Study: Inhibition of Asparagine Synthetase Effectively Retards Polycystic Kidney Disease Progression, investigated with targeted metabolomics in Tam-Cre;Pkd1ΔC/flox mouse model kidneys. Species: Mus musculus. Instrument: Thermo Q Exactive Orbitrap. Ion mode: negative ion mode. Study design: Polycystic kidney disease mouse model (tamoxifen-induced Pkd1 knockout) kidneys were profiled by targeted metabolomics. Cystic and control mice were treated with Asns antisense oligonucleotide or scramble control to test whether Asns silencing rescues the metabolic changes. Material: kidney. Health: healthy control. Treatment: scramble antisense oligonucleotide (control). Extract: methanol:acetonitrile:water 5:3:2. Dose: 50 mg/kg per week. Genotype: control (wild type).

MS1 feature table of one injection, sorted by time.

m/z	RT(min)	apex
80.917	0.89	4.5e5
141.017	0.90	7.2e5
126.965	0.91	5.3e5
68.014	0.91	3.3e5
109.041	0.91	1.3e5
85.004	0.92	9.1e4
113.036	0.93	1.4e5
121.030	0.93	9.8e4
136.892	0.93	8.4e4
134.895	0.93	2.7e5
174.992	0.93	6.4e4
194.906	0.94	3.6e5
109.041	0.94	1.3e5
126.965	0.95	5.2e5
97.041	0.95	1.6e5
117.929	0.96	1.7e5
95.025	0.96	9.2e4
86.025	0.97	1.6e5
74.025	0.97	2.8e5
126.965	0.98	5.2e5
109.041	0.98	1.5e5
117.929	0.98	1.5e5
86.025	0.98	1.6e5
97.041	0.99	1.8e5
121.030	0.99	1.0e5
267.074	1.01	3.9e5
115.051	1.01	2.2e5
109.041	1.02	1.5e5
126.965	1.02	5.2e5
98.025	1.02	3.1e5
141.017	1.02	5.7e5
115.051	1.02	2.7e5
95.025	1.02	9.7e4
176.970	1.02	6.0e4
68.014	1.03	3.5e5
86.025	1.03	1.7e5
106.041	1.03	1.5e5
136.052	1.03	6.7e4
308.099	1.03	6.3e4
172.994	1.03	9.6e4
